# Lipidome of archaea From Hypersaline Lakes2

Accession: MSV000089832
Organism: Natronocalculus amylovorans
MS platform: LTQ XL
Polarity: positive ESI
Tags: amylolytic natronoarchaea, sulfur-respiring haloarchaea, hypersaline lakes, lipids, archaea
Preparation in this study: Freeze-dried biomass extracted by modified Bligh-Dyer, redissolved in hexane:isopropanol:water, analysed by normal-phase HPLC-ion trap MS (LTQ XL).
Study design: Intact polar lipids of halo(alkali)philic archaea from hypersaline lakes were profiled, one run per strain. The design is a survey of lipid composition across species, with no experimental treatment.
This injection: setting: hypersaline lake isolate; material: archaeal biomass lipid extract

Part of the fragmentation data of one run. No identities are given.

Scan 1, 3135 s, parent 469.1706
mz:248.968 int:190 | mz:250.154 int:58 | mz:250.974 int:168 | mz:338.177 int:62 | mz:383.945 int:1000 | mz:385.020 int:221 | mz:406.966 int:62 | mz:408.157 int:54 | mz:409.043 int:44 | mz:422.114 int:117 | mz:422.961 int:99 | mz:424.267 int:63 | mz:425.076 int:47 | mz:430.882 int:272 | mz:431.938 int:121 | mz:432.915 int:194 | mz:434.998 int:63 | mz:448.968 int:198 | mz:450.261 int:305 | mz:451.092 int:486 | mz:451.990 int:160 | mz:452.957 int:148 | mz:458.732 int:232 | mz:459.856 int:55 | mz:467.043 int:388

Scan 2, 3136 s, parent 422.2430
mz:127.081 int:56 | mz:148.944 int:50 | mz:239.125 int:212 | mz:240.124 int:58 | mz:354.852 int:58 | mz:361.105 int:58 | mz:361.958 int:51 | mz:363.105 int:105 | mz:374.222 int:68 | mz:375.100 int:155 | mz:376.118 int:61 | mz:377.173 int:94 | mz:384.954 int:114 | mz:386.144 int:70 | mz:387.067 int:156 | mz:401.957 int:94 | mz:402.917 int:471 | mz:404.001 int:225 | mz:405.058 int:493 | mz:406.013 int:86 | mz:414.467 int:189 | mz:420.000 int:1000

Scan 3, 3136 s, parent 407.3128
mz:360.223 int:1000 | mz:361.217 int:251

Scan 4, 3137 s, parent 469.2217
mz:248.989 int:104 | mz:250.983 int:161 | mz:283.018 int:68 | mz:338.300 int:68 | mz:383.981 int:1000 | mz:385.045 int:205 | mz:396.866 int:58 | mz:407.197 int:49 | mz:421.000 int:44 | mz:421.985 int:97 | mz:422.944 int:128 | mz:424.009 int:45 | mz:424.897 int:41 | mz:430.916 int:197 | mz:431.806 int:86 | mz:432.763 int:84 | mz:434.040 int:60 | mz:448.981 int:248 | mz:449.952 int:190 | mz:450.989 int:509 | mz:452.125 int:202 | mz:453.089 int:103 | mz:458.551 int:210 | mz:459.345 int:184 | mz:460.529 int:47 | mz:467.038 int:338

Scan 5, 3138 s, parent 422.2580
mz:86.093 int:390 | mz:133.003 int:51 | mz:171.051 int:42 | mz:234.928 int:95 | mz:239.053 int:416 | mz:240.109 int:62 | mz:275.892 int:78 | mz:294.753 int:68 | mz:336.408 int:56 | mz:353.793 int:50 | mz:363.073 int:213 | mz:375.037 int:99 | mz:376.287 int:127 | mz:377.067 int:174 | mz:378.038 int:42 | mz:385.045 int:121 | mz:387.256 int:47 | mz:392.010 int:74 | mz:402.304 int:221 | mz:403.053 int:559 | mz:403.999 int:275 | mz:404.945 int:814 | mz:406.008 int:66 | mz:414.677 int:135 | mz:420.076 int:1000

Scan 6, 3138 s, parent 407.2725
mz:360.207 int:1000 | mz:361.228 int:228

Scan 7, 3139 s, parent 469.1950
mz:249.070 int:177 | mz:250.878 int:200 | mz:254.874 int:43 | mz:283.102 int:72 | mz:338.271 int:81 | mz:383.936 int:1000 | mz:385.083 int:215 | mz:407.087 int:64 | mz:408.976 int:51 | mz:414.964 int:45 | mz:421.379 int:49 | mz:422.067 int:143 | mz:422.910 int:184 | mz:424.835 int:110 | mz:430.858 int:173 | mz:431.845 int:83 | mz:432.909 int:160 | mz:449.027 int:287 | mz:450.091 int:213 | mz:450.972 int:580 | mz:452.147 int:186 | mz:453.110 int:148 | mz:458.530 int:248 | mz:459.204 int:84 | mz:460.354 int:52 | mz:467.022 int:325

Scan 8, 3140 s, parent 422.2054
mz:86.067 int:198 | mz:123.049 int:41 | mz:166.810 int:79 | mz:171.214 int:43 | mz:227.078 int:41 | mz:234.982 int:79 | mz:239.062 int:462 | mz:240.168 int:40 | mz:275.100 int:59 | mz:276.035 int:58 | mz:294.045 int:46 | mz:341.130 int:47 | mz:342.700 int:46 | mz:355.341 int:45 | mz:360.318 int:99 | mz:361.766 int:61 | mz:363.100 int:111 | mz:374.754 int:231 | mz:376.026 int:175 | mz:377.104 int:88 | mz:385.075 int:86 | mz:386.186 int:61 | mz:387.073 int:112 | mz:401.888 int:41 | mz:403.029 int:556 | mz:403.974 int:238 | mz:405.022 int:406 | mz:405.984 int:114 | mz:414.662 int:155 | mz:420.048 int:1000

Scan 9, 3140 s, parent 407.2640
mz:360.113 int:1000 | mz:361.129 int:257

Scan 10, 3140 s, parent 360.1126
mz:324.519 int:1000 | mz:342.978 int:712

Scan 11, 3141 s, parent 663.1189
mz:551.100 int:165 | mz:607.085 int:1000 | mz:608.145 int:104

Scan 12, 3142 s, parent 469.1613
mz:249.083 int:151 | mz:251.015 int:122 | mz:283.066 int:71 | mz:338.240 int:76 | mz:383.962 int:1000 | mz:385.075 int:210 | mz:407.053 int:41 | mz:409.180 int:55 | mz:422.131 int:121 | mz:423.053 int:81 | mz:424.835 int:48 | mz:430.731 int:180 | mz:431.870 int:107 | mz:433.004 int:94 | mz:449.001 int:168 | mz:450.051 int:137 | mz:451.057 int:533 | mz:452.039 int:142 | mz:452.994 int:189 | mz:459.399 int:152 | mz:466.960 int:397 | mz:469.160 int:90

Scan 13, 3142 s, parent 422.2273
mz:167.119 int:69 | mz:234.942 int:49 | mz:239.117 int:234 | mz:269.067 int:41 | mz:275.931 int:46 | mz:334.105 int:53 | mz:348.328 int:49 | mz:361.085 int:84 | mz:362.006 int:44 | mz:363.071 int:198 | mz:374.034 int:66 | mz:374.994 int:125 | mz:376.083 int:165 | mz:377.024 int:62 | mz:377.925 int:52 | mz:384.968 int:88 | mz:386.906 int:92 | mz:402.343 int:53 | mz:403.054 int:355 | mz:404.133 int:167 | mz:404.982 int:346 | mz:406.026 int:80 | mz:414.509 int:157 | mz:420.066 int:1000 | mz:422.232 int:559

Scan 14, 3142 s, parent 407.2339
mz:360.114 int:1000 | mz:361.154 int:246 | mz:362.204 int:41

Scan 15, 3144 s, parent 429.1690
mz:235.010 int:118 | mz:336.229 int:58 | mz:338.194 int:121 | mz:356.097 int:68 | mz:382.078 int:89 | mz:384.004 int:1000 | mz:385.074 int:198 | mz:411.126 int:102 | mz:411.942 int:104

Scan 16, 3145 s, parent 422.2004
mz:171.170 int:45 | mz:235.043 int:48 | mz:239.131 int:369 | mz:252.974 int:44 | mz:255.130 int:40 | mz:275.005 int:40 | mz:275.715 int:43 | mz:279.052 int:53 | mz:341.279 int:53 | mz:352.762 int:43 | mz:361.038 int:79 | mz:362.007 int:60 | mz:363.002 int:73 | mz:374.198 int:43 | mz:374.928 int:88 | mz:375.993 int:122 | mz:376.969 int:171 | mz:385.019 int:87 | mz:387.881 int:46 | mz:402.447 int:173 | mz:403.146 int:303 | mz:404.227 int:198 | mz:405.110 int:515 | mz:411.888 int:59 | mz:413.114 int:74 | mz:414.766 int:153 | mz:420.113 int:1000

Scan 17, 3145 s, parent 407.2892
mz:360.154 int:1000 | mz:361.127 int:251 | mz:362.213 int:41

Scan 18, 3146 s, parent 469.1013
mz:248.955 int:197 | mz:251.050 int:222 | mz:255.000 int:43 | mz:283.053 int:68 | mz:338.301 int:124 | mz:384.108 int:1000 | mz:385.007 int:189 | mz:408.741 int:70 | mz:420.992 int:73 | mz:422.441 int:265 | mz:423.904 int:48 | mz:424.996 int:66 | mz:430.779 int:256 | mz:431.982 int:98 | mz:432.933 int:163 | mz:434.974 int:43 | mz:449.029 int:245 | mz:450.124 int:183 | mz:451.067 int:656 | mz:452.043 int:186 | mz:452.992 int:178 | mz:458.770 int:361 | mz:459.935 int:44 | mz:467.113 int:365

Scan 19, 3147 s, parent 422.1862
mz:149.046 int:76 | mz:167.094 int:65 | mz:225.962 int:47 | mz:235.029 int:71 | mz:239.098 int:384 | mz:240.191 int:57 | mz:276.054 int:43 | mz:352.936 int:74 | mz:362.225 int:91 | mz:363.021 int:112 | mz:374.195 int:87 | mz:374.989 int:42 | mz:375.975 int:190 | mz:376.830 int:122 | mz:377.981 int:47 | mz:384.655 int:66 | mz:393.313 int:55 | mz:402.969 int:516 | mz:404.116 int:217 | mz:404.951 int:509 | mz:406.084 int:42 | mz:414.659 int:227 | mz:420.038 int:1000

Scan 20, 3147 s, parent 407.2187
mz:360.099 int:1000 | mz:361.187 int:266 | mz:362.271 int:47

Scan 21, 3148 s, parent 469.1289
mz:249.088 int:182 | mz:250.894 int:137 | mz:282.926 int:67 | mz:338.208 int:106 | mz:383.941 int:1000 | mz:385.060 int:200 | mz:407.120 int:64 | mz:408.954 int:50 | mz:420.655 int:52 | mz:421.958 int:152 | mz:422.858 int:139 | mz:424.732 int:42 | mz:430.919 int:216 | mz:431.929 int:73 | mz:433.019 int:115 | mz:448.943 int:218 | mz:450.246 int:187 | mz:451.061 int:479 | mz:452.135 int:123 | mz:452.903 int:97 | mz:458.676 int:213 | mz:466.990 int:307

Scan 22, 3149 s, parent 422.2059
mz:86.055 int:268 | mz:127.043 int:44 | mz:227.061 int:47 | mz:234.860 int:46 | mz:239.055 int:300 | mz:276.012 int:55 | mz:294.231 int:52 | mz:336.028 int:65 | mz:341.270 int:44 | mz:343.945 int:42 | mz:352.972 int:91 | mz:355.661 int:41 | mz:359.940 int:50 | mz:361.055 int:73 | mz:362.165 int:90 | mz:363.138 int:88 | mz:374.690 int:212 | mz:376.012 int:136 | mz:377.085 int:118 | mz:378.098 int:47 | mz:379.979 int:48 | mz:384.890 int:55 | mz:385.987 int:87 | mz:387.160 int:97 | mz:402.205 int:88 | mz:403.013 int:495 | mz:404.049 int:263 | mz:405.055 int:540 | mz:405.936 int:112 | mz:419.993 int:1000

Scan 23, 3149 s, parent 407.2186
mz:360.146 int:1000 | mz:361.207 int:237

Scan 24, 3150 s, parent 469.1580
mz:248.978 int:140 | mz:250.983 int:150 | mz:283.152 int:111 | mz:338.412 int:66 | mz:384.046 int:1000 | mz:385.009 int:223 | mz:407.080 int:50 | mz:412.759 int:55 | mz:420.966 int:59 | mz:421.998 int:152 | mz:422.951 int:90 | mz:423.907 int:50 | mz:424.842 int:54 | mz:430.864 int:162 | mz:431.886 int:101 | mz:432.886 int:138 | mz:449.071 int:204 | mz:450.175 int:162 | mz:451.007 int:599 | mz:452.038 int:141 | mz:453.015 int:157 | mz:458.825 int:323 | mz:467.233 int:448

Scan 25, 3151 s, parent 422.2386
mz:86.045 int:271 | mz:166.988 int:56 | mz:209.161 int:73 | mz:227.208 int:42 | mz:235.053 int:105 | mz:239.072 int:342 | mz:239.992 int:42 | mz:293.221 int:57 | mz:326.312 int:42 | mz:332.396 int:41 | mz:352.877 int:43 | mz:359.194 int:42 | mz:361.065 int:70 | mz:361.862 int:51 | mz:362.903 int:110 | mz:374.366 int:111 | mz:375.354 int:71 | mz:376.091 int:68 | mz:376.995 int:83 | mz:384.828 int:105 | mz:386.999 int:83 | mz:388.160 int:50 | mz:401.958 int:70 | mz:403.010 int:459 | mz:404.117 int:306 | mz:405.027 int:386 | mz:406.110 int:63 | mz:414.671 int:140 | mz:420.085 int:1000

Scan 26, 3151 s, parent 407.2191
mz:360.173 int:1000 | mz:361.165 int:255 | mz:362.107 int:42

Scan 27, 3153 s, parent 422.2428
mz:86.102 int:203 | mz:127.098 int:41 | mz:207.180 int:54 | mz:239.106 int:291 | mz:240.099 int:59 | mz:275.837 int:74 | mz:341.104 int:51 | mz:348.794 int:57 | mz:352.747 int:62 | mz:361.124 int:51 | mz:362.276 int:41 | mz:363.082 int:139 | mz:375.924 int:173 | mz:376.850 int:123 | mz:378.187 int:59 | mz:379.183 int:40 | mz:384.966 int:142 | mz:386.077 int:53 | mz:387.078 int:116 | mz:401.923 int:93 | mz:403.056 int:646 | mz:404.027 int:352 | mz:405.059 int:634 | mz:406.076 int:59 | mz:412.086 int:57 | mz:414.468 int:151 | mz:420.099 int:1000

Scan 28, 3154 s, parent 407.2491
mz:360.102 int:1000 | mz:361.139 int:273

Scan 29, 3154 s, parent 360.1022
mz:210.035 int:137 | mz:277.103 int:630 | mz:290.812 int:334 | mz:317.758 int:1000 | mz:342.892 int:105

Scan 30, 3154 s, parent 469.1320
mz:248.998 int:172 | mz:251.009 int:156 | mz:282.998 int:73 | mz:293.151 int:41 | mz:338.248 int:74 | mz:383.989 int:1000 | mz:385.056 int:214 | mz:407.156 int:49 | mz:420.860 int:45 | mz:422.131 int:168 | mz:423.013 int:134 | mz:424.175 int:45 | mz:425.040 int:46 | mz:430.861 int:250 | mz:431.928 int:134 | mz:433.148 int:122 | mz:434.163 int:46 | mz:449.006 int:253 | mz:450.153 int:176 | mz:451.065 int:515 | mz:452.025 int:156 | mz:453.006 int:129 | mz:458.798 int:351 | mz:461.072 int:56 | mz:467.071 int:342

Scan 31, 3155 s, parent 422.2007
mz:86.109 int:289 | mz:138.825 int:43 | mz:149.903 int:54 | mz:167.005 int:73 | mz:171.083 int:86 | mz:209.070 int:52 | mz:234.856 int:74 | mz:239.018 int:448 | mz:251.107 int:43 | mz:321.071 int:60 | mz:334.989 int:45 | mz:341.154 int:53 | mz:345.226 int:50 | mz:346.799 int:68 | mz:347.985 int:55 | mz:353.004 int:60 | mz:354.711 int:46 | mz:360.840 int:118 | mz:362.119 int:65 | mz:363.203 int:172 | mz:364.105 int:51 | mz:366.984 int:46 | mz:374.410 int:131 | mz:375.358 int:78 | mz:376.115 int:185 | mz:377.120 int:261 | mz:384.914 int:117 | mz:385.886 int:58 | mz:387.103 int:166 | mz:392.819 int:44 | mz:402.878 int:553 | mz:404.027 int:335 | mz:405.004 int:620 | mz:406.043 int:91 | mz:414.775 int:97 | mz:420.066 int:1000

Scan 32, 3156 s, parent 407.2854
mz:360.195 int:1000 | mz:361.163 int:253

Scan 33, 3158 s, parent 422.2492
mz:86.071 int:255 | mz:127.032 int:80 | mz:148.993 int:65 | mz:149.866 int:46 | mz:171.061 int:40 | mz:209.004 int:58 | mz:233.008 int:49 | mz:235.119 int:84 | mz:239.064 int:451 | mz:240.192 int:67 | mz:275.826 int:67 | mz:305.009 int:47 | mz:332.970 int:54 | mz:336.264 int:107 | mz:341.103 int:51 | mz:349.395 int:45 | mz:352.883 int:115 | mz:360.822 int:152 | mz:362.043 int:68 | mz:362.876 int:145 | mz:374.187 int:87 | mz:374.897 int:112 | mz:376.065 int:156 | mz:377.036 int:119 | mz:384.898 int:123 | mz:386.082 int:41 | mz:386.974 int:123 | mz:402.088 int:57 | mz:402.948 int:412 | mz:404.250 int:349 | mz:405.098 int:469 | mz:405.977 int:155 | mz:420.014 int:1000

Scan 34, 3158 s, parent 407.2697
mz:360.207 int:1000 | mz:361.184 int:221

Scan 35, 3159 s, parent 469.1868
mz:248.928 int:167 | mz:250.980 int:137 | mz:283.003 int:80 | mz:338.303 int:90 | mz:339.327 int:50 | mz:384.033 int:1000 | mz:385.080 int:233 | mz:407.070 int:81 | mz:408.162 int:52 | mz:409.132 int:49 | mz:412.898 int:60 | mz:420.663 int:45 | mz:422.086 int:155 | mz:422.856 int:129 | mz:423.770 int:74 | mz:424.948 int:54 | mz:430.886 int:172 | mz:432.049 int:92 | mz:432.901 int:113 | mz:435.108 int:52 | mz:449.003 int:286 | mz:450.167 int:284 | mz:451.081 int:509 | mz:452.052 int:201 | mz:453.093 int:124 | mz:458.796 int:221 | mz:459.812 int:83 | mz:467.007 int:256

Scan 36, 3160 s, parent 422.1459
mz:239.122 int:391 | mz:240.143 int:40 | mz:276.145 int:45 | mz:302.945 int:46 | mz:337.024 int:45 | mz:341.045 int:44 | mz:352.869 int:103 | mz:361.057 int:48 | mz:362.031 int:80 | mz:362.947 int:59 | mz:374.237 int:99 | mz:375.075 int:78 | mz:376.035 int:219 | mz:377.055 int:74 | mz:384.998 int:109 | mz:387.006 int:109 | mz:402.020 int:69 | mz:403.030 int:626 | mz:404.140 int:269 | mz:404.976 int:528 | mz:406.158 int:62 | mz:411.823 int:59 | mz:420.142 int:1000

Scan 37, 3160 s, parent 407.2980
mz:360.155 int:1000 | mz:361.181 int:300

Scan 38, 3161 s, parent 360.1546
mz:282.851 int:1000 | mz:300.759 int:306 | mz:303.064 int:525 | mz:314.831 int:176 | mz:318.870 int:159 | mz:341.770 int:356 | mz:342.760 int:402

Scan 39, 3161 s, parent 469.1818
mz:249.034 int:158 | mz:251.046 int:110 | mz:283.056 int:44 | mz:338.112 int:60 | mz:383.989 int:1000 | mz:385.069 int:213 | mz:409.024 int:56 | mz:422.019 int:144 | mz:423.024 int:146 | mz:430.824 int:145 | mz:432.028 int:56 | mz:432.980 int:114 | mz:448.998 int:208 | mz:450.035 int:139 | mz:451.038 int:498 | mz:452.050 int:217 | mz:452.987 int:154 | mz:458.820 int:244 | mz:459.725 int:42 | mz:460.825 int:104 | mz:467.001 int:374

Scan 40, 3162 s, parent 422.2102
mz:126.999 int:52 | mz:155.135 int:56 | mz:167.193 int:101 | mz:168.165 int:50 | mz:171.118 int:60 | mz:211.977 int:53 | mz:239.095 int:272 | mz:240.006 int:83 | mz:274.703 int:118 | mz:275.823 int:168 | mz:353.164 int:48 | mz:361.936 int:87 | mz:363.129 int:189 | mz:374.442 int:83 | mz:375.139 int:145 | mz:376.088 int:172 | mz:377.021 int:131 | mz:377.915 int:78 | mz:385.105 int:132 | mz:386.972 int:97 | mz:402.287 int:219 | mz:403.052 int:371 | mz:404.025 int:245 | mz:404.970 int:559 | mz:405.873 int:43 | mz:415.198 int:42 | mz:420.043 int:1000
